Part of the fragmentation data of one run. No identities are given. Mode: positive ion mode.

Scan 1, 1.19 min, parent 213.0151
strong (>30%): 106.9988 137.0004 146.0063 176.0070
medium (5-30%): 116.0027 117.0062 125.0119 134.0163 135.0498 135.0566 137.0439 147.0094 174.0457 177.0115

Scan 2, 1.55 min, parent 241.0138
strong (>30%): 162.9740 180.9851
medium (5-30%): 68.0888 75.0387 131.8960 143.0834 147.0014 162.0453 164.9678 171.1281 178.1326 198.9953 237.1441 238.8785

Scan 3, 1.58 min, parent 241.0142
strong (>30%): 162.9727 180.9830
medium (5-30%): 111.1051 116.9649 134.9549 147.9484 150.1054 163.9802 165.9436 166.9962 181.9909 182.9877 202.0651 211.1192

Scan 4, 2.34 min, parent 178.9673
strong (>30%): 101.0030
medium (5-30%): 94.0094 98.9973 102.9971 108.0012 110.9954 117.0036 125.0150 134.9547 137.0004 140.9977 146.0088 147.0048 162.9732

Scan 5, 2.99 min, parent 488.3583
strong (>30%): 181.0874 215.0959 234.0835 259.0809 263.7359 280.1268 318.0921 387.1944 408.7704 409.1447 411.2039 443.1661 445.1807 470.2876

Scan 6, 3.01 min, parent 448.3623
strong (>30%): 176.1176 209.1380 223.0992 249.1114 279.1188 287.1305 317.1375 347.1415 362.1066 403.1693 404.1782 412.2878 413.2780 431.2091

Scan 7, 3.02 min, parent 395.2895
strong (>30%): 393.2239
medium (5-30%): 137.0585 207.1044 233.1184 235.1301 251.0865 251.1411 269.1040 317.1366 349.2069 364.1765 375.2144 377.1869 393.1482

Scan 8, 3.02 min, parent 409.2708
strong (>30%): 389.1909 392.2169 393.2286 407.2025
medium (5-30%): 149.0934 207.0969 219.0976 321.1674 328.1610 347.1833 366.1895 373.1946 391.2090 394.2315

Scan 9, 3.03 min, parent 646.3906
strong (>30%): 628.2948 629.3031 630.2960
medium (5-30%): 160.1111 184.0941 189.0792 224.0477 244.1325 245.1391 276.1577 280.1104 345.1683 363.1823 631.3091

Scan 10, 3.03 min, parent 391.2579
strong (>30%): 131.8827 193.1175 198.0996 239.1057 267.1396 309.1504 313.1748 325.1383 340.1591 353.2069 357.2109 375.2206 389.1619 389.1930

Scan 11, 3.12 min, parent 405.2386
strong (>30%): 123.0753 137.0617 146.0721 153.0900 251.0871 267.1514 273.1025 305.1753 329.1635 351.2171 369.0457 388.1938 391.2045 403.1373

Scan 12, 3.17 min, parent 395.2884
strong (>30%): 393.2226
medium (5-30%): 123.1177 149.0966 165.0986 185.0935 219.0833 247.1319 258.1668 277.1112 313.1821 315.1160 335.1044 375.2137 377.2286

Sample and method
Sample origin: Cyanobacteria
Instrument: maXis
Preparation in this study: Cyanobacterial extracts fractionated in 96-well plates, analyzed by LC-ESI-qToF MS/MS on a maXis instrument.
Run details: method: LC-ESI-qToF MS/MS, maXis
Study: Cyanobacteria
MassIVE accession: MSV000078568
